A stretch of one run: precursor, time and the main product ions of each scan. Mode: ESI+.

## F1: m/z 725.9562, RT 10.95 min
```
226.951(0.76)
242.928(0.31)
252.879(0.29)
254.965(0.31)
283.262(0.32)
291.238(0.28)
294.934(0.30)
300.902(0.33)
309.204(0.28)
309.302(0.30)
311.261(0.33)
314.203(0.36)
320.860(0.29)
360.243(0.38)
362.927(0.29)
388.854(0.37)
414.162(0.29)
430.900(0.40)
454.954(0.33)
455.306(0.28)
519.225(0.44)
592.816(0.55)
660.808(0.34)
680.470(0.33)
685.437(1.00)
686.440(0.29)
722.519(0.84)
723.524(0.44)
```

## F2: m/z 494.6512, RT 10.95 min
```
172.935(0.08)
186.852(0.13)
197.150(0.08)
226.952(0.49)
295.232(0.09)
299.242(0.08)
312.797(0.08)
348.131(0.08)
357.141(0.08)
366.155(0.10)
382.202(0.08)
395.153(0.09)
403.196(0.08)
427.282(0.11)
429.162(0.09)
430.916(0.10)
433.369(0.11)
454.780(0.09)
455.312(1.00)
455.383(0.11)
456.317(0.25)
463.277(0.09)
463.783(0.10)
472.969(0.08)
491.329(0.10)
492.432(0.09)
492.526(0.08)
492.803(0.09)
```

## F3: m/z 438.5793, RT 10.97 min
```
81.963(0.85)
129.158(0.75)
129.987(0.80)
184.106(0.65)
185.890(0.87)
186.885(0.82)
214.250(0.84)
232.969(0.71)
242.284(0.65)
254.879(0.65)
288.146(0.65)
306.899(0.84)
315.160(0.67)
319.154(0.75)
320.867(0.69)
322.923(0.80)
329.663(1.00)
331.070(0.85)
371.156(0.69)
375.190(0.67)
416.332(0.65)
436.328(0.64)
```

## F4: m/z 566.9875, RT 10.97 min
```
126.031(0.08)
148.000(0.08)
149.109(0.08)
158.965(0.29)
226.950(1.00)
228.958(0.08)
230.199(0.07)
240.151(0.06)
271.077(0.06)
294.940(0.11)
340.360(0.06)
343.215(0.06)
362.929(0.20)
363.927(0.09)
364.928(0.08)
430.912(0.46)
433.912(0.07)
486.309(0.08)
507.570(0.08)
520.560(0.07)
523.452(0.09)
529.822(0.07)
530.322(0.07)
534.305(0.09)
563.468(0.08)
564.444(0.09)
565.321(0.07)
565.374(0.11)
```

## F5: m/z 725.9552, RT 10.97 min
```
107.970(0.24)
226.950(0.70)
291.225(0.38)
294.941(0.37)
307.153(0.25)
311.922(0.43)
320.863(0.34)
337.162(0.23)
438.772(0.23)
467.299(0.25)
515.898(0.29)
519.228(0.70)
573.397(0.26)
657.358(0.23)
658.390(0.23)
660.803(0.31)
661.794(0.35)
662.485(0.23)
685.436(1.00)
686.381(0.25)
686.436(0.55)
687.441(0.25)
694.512(0.22)
709.973(0.23)
718.072(0.23)
722.847(0.24)
723.441(0.23)
724.187(0.25)
```

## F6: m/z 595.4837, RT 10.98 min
```
142.939(0.34)
144.076(0.42)
164.918(0.35)
193.025(0.44)
226.953(0.35)
240.268(0.36)
243.126(0.56)
251.122(0.37)
254.285(0.38)
265.131(0.50)
285.161(0.33)
320.863(0.44)
325.065(0.35)
363.928(0.33)
388.851(0.67)
389.852(0.36)
456.834(0.60)
457.851(0.44)
499.933(0.33)
525.293(1.00)
525.338(0.33)
526.319(0.38)
584.890(0.37)
592.573(0.65)
593.363(0.48)
593.410(0.34)
593.459(0.34)
593.532(0.33)
```

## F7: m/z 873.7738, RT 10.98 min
```
158.963(0.15)
177.129(0.10)
226.951(0.55)
265.965(0.25)
276.954(0.09)
320.866(0.09)
362.923(0.27)
364.915(0.09)
365.132(0.09)
388.672(0.09)
393.402(0.09)
430.915(0.17)
436.981(0.09)
438.500(0.42)
439.511(0.17)
441.298(0.97)
442.300(0.30)
444.820(0.09)
455.312(1.00)
456.314(0.23)
457.275(0.11)
459.303(0.09)
492.583(0.09)
503.401(0.12)
566.890(0.14)
590.389(0.11)
638.298(0.09)
871.593(0.15)
```

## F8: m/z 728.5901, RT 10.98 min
```
174.935(0.16)
216.919(0.16)
226.951(0.45)
232.912(0.17)
243.956(0.20)
252.875(0.28)
265.961(0.25)
297.280(0.20)
300.896(0.16)
311.943(0.24)
320.862(0.25)
362.930(0.16)
393.904(0.17)
453.843(0.16)
456.798(0.17)
519.226(0.33)
520.240(0.21)
545.380(0.18)
645.458(0.17)
685.437(0.65)
686.436(0.34)
724.753(0.16)
725.494(0.64)
725.834(1.00)
726.162(0.71)
726.396(0.28)
726.493(0.44)
726.833(0.40)
```

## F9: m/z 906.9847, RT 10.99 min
```
158.966(0.09)
159.969(0.08)
165.025(0.11)
173.050(0.09)
211.090(0.08)
215.105(0.09)
226.953(1.00)
227.958(0.09)
228.954(0.07)
294.939(0.09)
343.166(0.10)
359.865(0.08)
362.926(0.34)
366.856(0.10)
388.858(0.09)
455.308(0.09)
498.908(0.11)
521.281(0.08)
566.881(0.12)
580.820(0.08)
587.833(0.08)
625.795(0.09)
634.871(0.23)
702.857(0.15)
768.856(0.08)
770.852(0.11)
903.568(0.17)
904.570(0.29)
```

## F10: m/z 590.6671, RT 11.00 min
```
105.070(0.20)
158.972(0.19)
173.079(1.00)
173.116(0.23)
190.056(0.22)
193.172(0.17)
200.960(0.17)
211.137(0.20)
252.870(0.28)
254.291(0.21)
265.956(0.23)
270.985(0.20)
294.996(0.16)
377.154(0.20)
388.854(0.28)
419.309(0.18)
441.299(0.21)
455.319(0.24)
456.838(0.17)
456.938(0.17)
480.808(0.18)
512.288(0.17)
525.286(0.41)
526.303(0.20)
553.402(0.26)
554.348(0.19)
588.382(0.18)
588.548(0.18)
```

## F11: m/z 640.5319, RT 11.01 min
```
133.091(0.71)
160.968(0.60)
163.032(0.64)
188.080(0.56)
226.947(0.89)
243.933(0.64)
245.094(0.51)
253.062(0.66)
265.966(0.81)
266.961(0.92)
272.199(0.52)
283.268(1.00)
284.267(0.52)
287.146(0.55)
378.914(0.54)
384.384(0.62)
422.759(0.59)
458.931(0.60)
513.275(0.52)
556.135(0.70)
559.255(0.67)
569.303(0.80)
573.353(0.69)
577.262(0.52)
620.661(0.79)
637.478(0.69)
637.900(0.58)
638.434(0.89)
```

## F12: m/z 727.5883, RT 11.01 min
```
105.070(0.18)
149.181(0.16)
164.926(0.28)
165.092(0.14)
189.081(0.15)
226.948(0.24)
232.908(0.17)
252.874(0.17)
265.967(0.14)
294.943(0.18)
320.862(0.21)
383.222(0.14)
426.396(0.15)
501.384(0.16)
508.925(0.15)
519.222(0.37)
524.830(0.21)
561.368(0.15)
563.097(0.16)
592.816(0.20)
685.432(0.62)
686.443(0.55)
687.446(0.16)
716.760(0.14)
723.526(0.14)
724.512(0.17)
725.496(1.00)
725.825(0.88)
```

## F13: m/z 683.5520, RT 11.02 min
```
150.124(0.26)
158.964(0.27)
195.096(0.30)
199.088(0.28)
226.949(1.00)
236.146(0.29)
351.317(0.30)
359.854(0.29)
362.926(0.33)
411.223(0.29)
419.219(0.26)
441.298(0.53)
456.815(0.28)
482.778(0.33)
518.450(0.34)
551.330(0.30)
613.279(0.28)
613.345(0.28)
614.337(0.44)
617.480(0.28)
662.464(0.31)
663.463(0.47)
679.360(0.29)
679.614(0.28)
680.396(0.30)
680.439(0.47)
681.412(0.49)
681.546(0.29)
```

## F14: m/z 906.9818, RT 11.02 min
```
156.986(0.08)
158.962(0.25)
183.176(0.10)
223.135(0.08)
226.952(1.00)
294.946(0.15)
295.940(0.07)
304.987(0.08)
311.935(0.08)
362.927(0.19)
370.954(0.09)
430.915(0.13)
446.942(0.07)
447.910(0.08)
456.833(0.08)
474.320(0.08)
487.266(0.07)
566.887(0.12)
573.177(0.07)
580.930(0.09)
634.875(0.20)
635.862(0.07)
767.787(0.07)
770.845(0.13)
838.838(0.13)
903.572(0.11)
903.585(0.28)
904.562(0.22)
```

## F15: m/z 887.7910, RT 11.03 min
```
176.981(0.07)
218.925(0.07)
226.950(0.17)
238.875(0.07)
315.159(0.10)
320.866(0.16)
320.952(0.08)
349.894(0.08)
362.940(0.07)
375.328(0.08)
430.915(0.11)
441.296(0.10)
455.311(1.00)
456.317(0.35)
457.326(0.14)
490.870(0.07)
498.825(0.07)
498.908(0.12)
554.794(0.07)
557.088(0.08)
574.559(0.08)
576.182(0.08)
590.834(0.07)
641.162(0.08)
681.182(0.08)
702.901(0.10)
820.824(0.08)
846.143(0.08)
```

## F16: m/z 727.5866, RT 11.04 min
```
129.982(0.14)
158.966(0.28)
165.099(0.14)
184.888(0.15)
185.898(0.17)
226.951(0.48)
252.875(0.16)
296.324(0.15)
373.253(0.16)
388.865(0.15)
438.284(0.14)
468.311(0.14)
519.231(0.45)
524.835(0.15)
526.826(0.15)
574.889(0.15)
590.815(0.15)
592.825(0.18)
640.608(0.17)
657.384(0.19)
676.889(0.14)
685.434(0.54)
686.434(0.18)
723.837(0.15)
725.497(0.62)
725.602(0.15)
725.827(1.00)
727.578(0.14)
```

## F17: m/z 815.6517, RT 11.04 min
```
120.987(0.17)
158.962(0.17)
210.114(0.15)
215.155(0.16)
226.952(1.00)
233.043(0.15)
256.961(0.16)
263.193(0.18)
265.962(0.24)
285.833(0.15)
337.140(0.18)
380.955(0.18)
384.303(0.17)
430.906(0.15)
447.906(0.28)
455.316(0.18)
456.841(0.30)
522.591(0.17)
566.873(0.17)
616.803(0.15)
660.796(0.15)
745.178(0.17)
747.091(0.16)
767.617(0.17)
811.540(0.16)
811.808(0.15)
813.504(0.23)
813.572(0.17)
```

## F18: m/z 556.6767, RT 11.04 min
```
226.956(0.30)
232.967(0.34)
265.961(0.31)
297.335(0.31)
301.274(0.34)
352.890(0.57)
357.149(0.38)
372.227(0.35)
377.139(0.34)
384.209(0.43)
385.181(0.37)
402.805(0.30)
418.869(0.38)
418.951(0.31)
441.306(0.44)
449.086(0.34)
449.352(0.30)
455.311(0.31)
476.985(0.32)
486.496(1.00)
487.367(0.37)
487.477(0.48)
540.421(0.31)
552.331(0.33)
553.286(0.33)
553.360(0.34)
553.890(0.40)
554.368(0.41)
```

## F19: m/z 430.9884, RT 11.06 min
```
98.984(0.07)
141.161(0.08)
149.024(0.24)
150.024(0.06)
158.962(0.18)
184.889(0.08)
197.979(0.05)
213.032(0.04)
221.844(0.06)
226.952(1.00)
226.980(0.06)
227.952(0.09)
261.125(0.05)
274.938(0.05)
289.106(0.06)
294.930(0.04)
306.133(0.05)
310.290(0.06)
311.292(0.08)
327.196(0.05)
361.238(0.05)
397.741(0.05)
415.253(0.10)
415.334(0.05)
416.271(0.05)
429.178(0.05)
429.318(0.16)
429.382(0.06)
```

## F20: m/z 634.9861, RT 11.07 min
```
158.963(0.28)
184.884(0.20)
204.172(0.12)
226.952(0.88)
252.877(0.13)
266.000(0.16)
293.181(0.14)
294.939(0.28)
320.265(0.13)
362.745(0.13)
362.927(0.79)
394.240(0.11)
417.202(0.12)
422.417(0.13)
430.912(1.00)
431.915(0.11)
457.901(0.19)
498.899(0.15)
508.324(0.13)
511.245(0.13)
569.316(0.16)
570.318(0.12)
590.008(0.14)
603.263(0.14)
632.461(0.12)
633.389(0.13)
633.429(0.22)
633.443(0.16)
```

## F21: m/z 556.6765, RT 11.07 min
```
122.094(0.33)
158.967(0.54)
178.996(0.38)
265.975(0.44)
283.045(0.38)
312.288(0.38)
384.939(0.32)
393.238(0.32)
439.264(0.50)
464.512(0.35)
472.896(0.32)
486.494(0.55)
487.333(0.40)
488.793(0.32)
491.242(0.39)
491.280(1.00)
497.263(0.35)
521.234(0.43)
521.583(0.43)
526.521(0.38)
529.310(0.42)
553.307(0.34)
553.338(0.68)
554.228(0.50)
554.298(0.38)
554.371(0.38)
554.410(0.33)
554.889(0.36)
```

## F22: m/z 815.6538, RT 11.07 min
```
136.090(0.35)
150.126(0.34)
158.961(0.55)
200.943(0.34)
226.951(1.00)
268.946(0.43)
270.976(0.32)
320.867(0.30)
336.951(0.36)
362.917(0.30)
380.346(0.32)
386.053(0.33)
404.837(0.31)
440.224(0.31)
445.862(0.33)
455.323(0.57)
464.898(0.33)
495.844(0.32)
510.836(0.38)
553.872(0.30)
560.858(0.35)
634.915(0.37)
658.798(0.32)
757.671(0.33)
774.647(0.33)
811.554(0.38)
813.628(0.51)
813.675(0.46)
```

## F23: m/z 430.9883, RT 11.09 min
```
127.147(0.06)
149.023(0.10)
158.963(0.33)
177.116(0.05)
179.857(0.06)
184.892(0.07)
196.971(0.06)
226.951(1.00)
227.959(0.11)
228.952(0.07)
245.067(0.07)
275.175(0.07)
294.940(0.05)
307.188(0.05)
311.304(0.07)
313.308(0.07)
355.279(0.05)
357.213(0.06)
362.940(0.09)
362.976(0.05)
387.309(0.05)
415.262(0.05)
427.960(0.05)
428.281(0.08)
428.355(0.05)
428.733(0.07)
429.246(0.05)
429.322(0.09)
```

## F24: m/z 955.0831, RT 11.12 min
```
158.963(0.08)
215.935(0.09)
226.953(0.25)
227.199(0.08)
227.953(0.08)
242.934(0.07)
243.934(0.10)
265.966(0.13)
269.988(0.09)
270.979(0.13)
300.960(0.07)
314.973(0.09)
362.927(0.10)
383.266(0.07)
438.503(0.07)
441.314(0.09)
461.113(0.08)
463.843(0.07)
469.928(0.07)
497.356(0.08)
505.202(0.07)
522.593(1.00)
523.601(0.41)
524.604(0.11)
556.845(0.07)
650.839(0.07)
651.875(0.10)
953.148(0.08)
```

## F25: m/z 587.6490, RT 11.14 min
```
144.937(0.30)
158.962(0.28)
171.080(0.35)
184.896(0.42)
201.110(0.31)
217.098(0.38)
248.154(0.29)
257.099(0.39)
263.171(0.32)
316.044(0.29)
320.860(0.29)
385.182(0.37)
455.310(1.00)
456.846(0.30)
456.888(0.34)
463.150(0.35)
469.919(0.31)
502.951(0.33)
515.167(0.31)
545.544(0.33)
551.327(0.32)
568.424(0.34)
584.006(0.44)
584.366(0.33)
584.568(0.33)
584.641(0.48)
585.300(0.36)
585.476(0.42)
```

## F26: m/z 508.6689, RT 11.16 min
```
126.062(0.45)
127.036(0.86)
129.987(0.40)
155.067(0.42)
158.972(0.47)
170.092(0.43)
197.152(0.43)
256.263(0.39)
265.974(0.37)
300.973(0.46)
306.892(0.53)
308.186(0.48)
331.196(0.45)
371.160(0.50)
371.245(0.39)
374.123(0.40)
433.792(0.36)
438.228(0.37)
441.298(1.00)
442.304(0.59)
462.888(0.39)
471.806(0.35)
474.307(0.45)
483.330(0.36)
490.536(0.39)
505.454(0.91)
505.763(0.42)
506.528(0.51)
```

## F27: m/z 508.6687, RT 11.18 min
```
137.059(0.21)
183.214(0.19)
184.893(0.20)
191.180(0.29)
226.953(0.19)
254.282(0.34)
265.954(0.19)
270.316(0.34)
284.334(0.20)
300.004(0.21)
303.946(0.21)
311.177(0.25)
312.375(0.21)
383.188(0.21)
421.222(0.19)
439.147(0.19)
441.296(1.00)
442.302(0.20)
442.353(0.20)
453.771(0.18)
469.323(0.40)
469.655(0.18)
493.091(0.23)
505.460(0.22)
505.542(0.19)
505.823(0.19)
506.460(0.32)
506.755(0.18)
```

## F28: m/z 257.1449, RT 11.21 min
```
133.079(0.87)
133.102(1.00)
200.143(0.75)
225.137(0.81)
239.143(0.89)
255.108(0.72)
255.192(0.62)
```

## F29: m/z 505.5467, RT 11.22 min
```
129.984(0.27)
146.867(0.31)
155.139(0.37)
166.096(0.41)
185.889(0.27)
237.110(0.38)
252.995(0.29)
270.316(0.62)
287.152(0.40)
295.204(0.30)
298.163(0.29)
334.122(0.30)
334.191(0.29)
336.257(0.35)
363.085(0.28)
375.217(0.31)
381.332(0.31)
388.848(0.80)
419.945(0.31)
437.236(1.00)
438.197(0.32)
439.276(0.33)
441.290(0.74)
459.217(0.28)
461.343(0.35)
481.293(0.31)
486.362(0.29)
503.290(0.51)
```

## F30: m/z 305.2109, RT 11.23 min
```
197.978(0.36)
276.150(0.33)
302.120(0.29)
303.098(1.00)
303.141(0.29)
303.190(0.26)
```

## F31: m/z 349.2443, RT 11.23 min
```
159.960(0.44)
174.806(0.35)
245.113(0.40)
263.058(0.41)
318.159(0.41)
336.932(0.37)
347.134(0.46)
347.169(0.85)
347.256(0.39)
347.341(0.36)
349.239(1.00)
```

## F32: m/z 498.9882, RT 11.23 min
```
107.966(0.08)
158.965(0.32)
162.999(0.09)
166.994(0.08)
184.888(0.09)
226.951(1.00)
254.287(0.10)
255.238(0.08)
294.937(0.22)
311.128(0.08)
318.889(0.09)
320.863(0.26)
347.156(0.08)
359.881(0.10)
362.929(0.19)
388.853(0.08)
430.917(0.11)
431.917(0.12)
432.964(0.08)
434.369(0.08)
455.312(0.34)
457.366(0.10)
491.806(0.08)
495.569(0.09)
496.406(0.09)
496.566(0.21)
497.267(0.14)
497.484(0.09)
```

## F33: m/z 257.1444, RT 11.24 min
```
174.118(1.00)
197.116(0.98)
255.124(0.61)
255.191(0.63)
```

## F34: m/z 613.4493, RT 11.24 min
```
124.048(0.68)
158.964(0.57)
159.965(0.54)
226.986(0.58)
252.875(0.51)
253.883(0.53)
270.984(0.53)
304.984(0.62)
318.294(0.53)
320.859(0.63)
331.254(0.53)
406.957(0.51)
409.003(0.63)
411.203(0.59)
416.425(0.53)
473.900(1.00)
480.525(0.67)
488.867(0.55)
495.405(0.55)
522.409(0.51)
576.379(0.54)
601.807(0.79)
609.663(0.51)
610.386(0.62)
611.367(0.88)
611.451(0.64)
611.886(0.74)
611.920(0.78)
```

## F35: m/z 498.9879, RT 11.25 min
```
129.985(0.07)
158.963(0.23)
159.972(0.09)
162.943(0.08)
226.830(0.08)
226.952(1.00)
227.953(0.14)
240.268(0.09)
258.271(0.09)
260.878(0.09)
294.934(0.08)
333.133(0.11)
362.929(0.29)
388.857(0.10)
388.893(0.09)
441.306(0.09)
455.315(0.29)
456.315(0.19)
458.944(0.10)
466.328(0.08)
476.955(0.08)
478.512(0.08)
495.569(0.14)
496.336(0.14)
496.565(0.14)
497.275(0.08)
497.301(0.12)
497.377(0.11)
```

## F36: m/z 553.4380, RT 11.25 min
```
111.083(0.08)
122.097(0.12)
137.132(0.10)
217.109(0.08)
226.953(0.13)
228.235(0.08)
267.967(0.08)
282.964(0.10)
283.272(0.08)
331.179(0.09)
361.143(0.08)
383.161(0.09)
385.158(0.10)
421.109(0.08)
441.216(0.16)
442.222(0.08)
442.256(0.10)
467.162(0.08)
495.396(0.09)
497.280(0.94)
497.915(0.08)
498.284(0.31)
498.697(0.10)
499.288(0.11)
550.552(0.13)
550.625(0.20)
551.357(1.00)
551.636(0.17)
```

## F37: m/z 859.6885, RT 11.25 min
```
158.967(0.21)
190.878(0.23)
216.925(0.20)
226.954(1.00)
299.908(0.20)
301.173(0.20)
314.962(0.20)
320.861(0.24)
362.922(0.27)
401.947(0.25)
430.906(0.22)
430.958(0.21)
438.500(0.48)
439.504(0.45)
440.362(0.22)
441.302(0.41)
442.299(0.54)
444.321(0.22)
445.354(0.21)
469.920(0.20)
487.306(0.20)
498.899(0.35)
583.477(0.19)
583.882(0.28)
638.892(0.21)
796.777(0.21)
812.568(0.19)
857.516(0.21)
```

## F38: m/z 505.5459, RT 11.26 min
```
184.893(0.36)
185.888(0.32)
188.065(0.25)
202.903(0.24)
226.951(0.28)
257.277(0.32)
267.912(0.25)
287.076(0.32)
304.978(0.32)
311.192(0.28)
319.809(0.25)
320.865(0.34)
369.346(0.27)
371.177(0.30)
388.848(0.27)
411.224(0.31)
414.248(0.25)
437.236(0.62)
438.237(0.43)
441.292(1.00)
458.267(0.25)
458.301(0.25)
464.757(0.31)
469.328(0.26)
502.285(0.30)
503.280(0.68)
503.381(0.29)
503.522(0.29)
```

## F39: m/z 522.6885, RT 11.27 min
```
184.886(0.36)
270.317(1.00)
271.318(0.40)
320.862(0.66)
388.853(0.37)
455.313(0.92)
456.319(0.52)
520.427(0.39)
520.581(0.88)
520.825(0.32)
```

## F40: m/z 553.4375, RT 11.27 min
```
174.909(0.05)
199.094(0.05)
200.106(0.05)
243.941(0.05)
251.031(0.05)
261.852(0.04)
282.308(0.06)
337.250(0.06)
441.216(0.19)
463.261(0.05)
483.275(0.05)
484.871(0.05)
486.509(0.10)
497.280(1.00)
498.281(0.31)
499.283(0.13)
501.786(0.05)
504.196(0.05)
519.843(0.05)
538.312(0.05)
550.625(0.11)
550.883(0.05)
551.144(0.07)
551.357(0.60)
551.567(0.05)
551.632(0.08)
551.826(0.07)
551.906(0.05)
```

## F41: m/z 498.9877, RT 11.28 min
```
90.989(0.07)
129.987(0.05)
141.127(0.06)
158.964(0.14)
159.965(0.05)
173.103(0.06)
226.952(1.00)
227.956(0.06)
228.957(0.05)
265.959(0.06)
317.124(0.05)
320.863(0.08)
362.923(0.16)
365.977(0.05)
369.090(0.05)
388.857(0.10)
429.310(0.05)
430.907(0.08)
441.273(0.05)
452.416(0.05)
455.316(0.16)
458.957(0.06)
463.286(0.05)
464.293(0.06)
495.259(0.05)
496.562(0.09)
497.276(0.08)
497.361(0.07)
```

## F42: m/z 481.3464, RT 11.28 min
```
127.162(0.11)
150.124(0.11)
173.121(0.13)
180.956(0.14)
187.053(0.13)
226.255(0.12)
260.126(0.12)
276.193(0.12)
286.210(0.16)
292.098(0.12)
301.923(0.15)
315.082(0.10)
326.218(0.10)
336.341(0.15)
413.268(0.10)
433.424(0.12)
441.299(1.00)
442.300(0.25)
443.239(0.11)
443.313(0.11)
465.466(0.12)
478.281(0.13)
479.250(0.13)
479.361(0.19)
```

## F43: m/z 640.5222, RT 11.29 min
```
108.078(0.37)
121.000(0.36)
122.093(0.76)
158.967(0.36)
174.133(0.40)
226.949(0.56)
256.910(0.41)
265.968(0.42)
283.261(0.64)
311.297(0.43)
325.201(0.43)
373.280(0.41)
375.204(0.41)
377.189(0.50)
380.291(0.36)
431.243(0.36)
447.906(0.36)
465.800(0.39)
503.517(0.42)
507.131(0.38)
562.400(0.36)
569.310(1.00)
572.306(0.36)
606.405(0.42)
620.675(0.41)
633.777(0.36)
637.472(0.42)
638.490(0.41)
```

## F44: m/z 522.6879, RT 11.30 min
```
135.091(0.22)
142.936(0.22)
184.887(0.27)
213.073(0.23)
268.322(0.24)
269.311(0.22)
270.316(1.00)
308.833(0.26)
320.862(0.22)
388.855(0.24)
450.074(0.25)
455.311(0.38)
456.313(0.24)
457.298(0.26)
485.774(0.45)
486.244(0.22)
496.291(0.22)
504.317(0.22)
519.385(0.35)
520.349(0.22)
520.401(0.31)
520.583(0.48)
522.691(0.33)
```

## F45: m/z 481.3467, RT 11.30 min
```
107.008(0.14)
125.095(0.17)
127.151(0.15)
195.118(0.15)
209.037(0.17)
276.709(0.18)
280.999(0.15)
291.228(0.14)
294.105(0.15)
329.168(0.15)
337.148(0.14)
343.226(0.14)
365.155(0.14)
376.231(0.15)
392.038(0.14)
413.272(0.14)
415.309(0.13)
417.136(0.17)
434.332(0.14)
437.385(0.17)
441.297(1.00)
441.406(0.17)
442.300(0.38)
443.315(0.14)
446.286(0.13)
465.471(0.19)
478.364(0.15)
479.509(0.14)
```

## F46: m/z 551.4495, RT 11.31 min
```
158.965(0.29)
159.030(0.41)
229.165(0.31)
232.100(0.27)
239.125(0.29)
265.967(0.69)
268.026(0.27)
282.312(0.38)
288.146(0.28)
305.217(0.30)
364.178(0.33)
417.880(0.33)
441.206(0.26)
464.512(0.27)
481.263(0.55)
482.257(0.41)
492.558(0.63)
497.277(1.00)
503.236(0.35)
506.542(0.29)
519.353(0.34)
529.003(0.35)
535.569(0.28)
543.361(0.27)
549.301(0.33)
549.400(0.29)
549.606(0.27)
551.450(0.28)
```

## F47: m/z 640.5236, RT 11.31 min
```
129.987(0.61)
197.981(0.66)
216.919(0.60)
226.950(0.67)
227.956(0.71)
229.138(0.77)
261.131(0.60)
265.961(1.00)
284.858(0.59)
285.141(0.70)
300.197(0.61)
336.936(0.57)
350.207(0.57)
362.927(0.59)
390.244(0.97)
409.188(0.67)
499.911(0.64)
528.920(0.69)
569.309(0.87)
569.624(0.66)
572.278(0.59)
606.895(0.71)
620.675(0.61)
621.686(0.61)
637.392(0.83)
638.193(0.61)
638.390(0.81)
638.541(0.61)
```

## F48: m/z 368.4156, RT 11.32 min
```
46.999(0.07)
101.058(0.05)
103.874(0.08)
116.067(0.06)
184.886(0.10)
198.976(0.07)
231.100(0.05)
244.102(0.06)
252.876(0.05)
255.251(0.05)
265.163(0.05)
265.964(0.07)
282.316(1.00)
283.320(0.24)
298.909(0.07)
299.133(0.06)
301.143(0.05)
308.329(0.19)
309.340(0.06)
324.325(0.09)
326.340(0.50)
327.342(0.21)
328.263(0.05)
328.335(0.05)
329.204(0.05)
343.680(0.05)
366.129(0.05)
366.377(0.05)
```

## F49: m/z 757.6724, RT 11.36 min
```
90.978(0.24)
141.087(0.18)
149.053(0.19)
152.113(0.20)
158.967(0.40)
159.973(0.20)
197.984(0.18)
207.034(0.17)
216.919(0.16)
226.952(1.00)
227.202(0.17)
238.990(0.22)
244.849(0.21)
265.965(0.29)
275.050(0.21)
275.248(0.17)
282.055(0.20)
294.941(0.18)
381.303(0.22)
486.934(0.24)
488.869(0.27)
556.925(0.17)
582.804(0.17)
589.235(0.19)
625.837(0.17)
731.397(0.18)
753.483(0.32)
755.454(0.57)
```

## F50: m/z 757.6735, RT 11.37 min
```
195.097(0.31)
197.974(0.25)
216.924(0.43)
226.951(1.00)
227.953(0.32)
244.031(0.25)
270.970(0.24)
295.938(0.25)
343.238(0.27)
421.114(0.25)
421.224(0.32)
447.903(0.29)
478.992(0.28)
488.885(0.31)
496.829(0.28)
523.622(0.34)
526.398(0.26)
554.880(0.29)
565.170(0.25)
566.896(0.44)
625.504(0.26)
644.282(0.28)
678.450(0.26)
753.963(0.28)
754.671(0.28)
754.788(0.26)
755.457(0.62)
755.565(0.29)
```

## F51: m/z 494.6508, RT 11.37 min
```
145.105(0.14)
205.965(0.13)
217.107(0.13)
226.953(1.00)
270.320(0.15)
282.312(0.13)
294.944(0.14)
302.253(0.14)
310.838(0.17)
326.869(0.16)
395.162(0.21)
429.345(0.16)
430.918(0.14)
437.229(0.16)
438.494(0.15)
450.079(0.14)
450.396(0.14)
452.472(0.13)
453.361(0.14)
455.313(0.26)
456.317(0.18)
463.288(0.14)
464.513(0.15)
491.366(0.13)
492.242(0.20)
492.295(0.16)
492.372(0.13)
492.553(0.14)
```

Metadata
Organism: Cyanobacteria
Mass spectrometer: maXis
Preparation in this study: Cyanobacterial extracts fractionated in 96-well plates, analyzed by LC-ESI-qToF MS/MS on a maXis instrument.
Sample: method: LC-ESI-qToF MS/MS, maXis
Study: Cyanobacteria
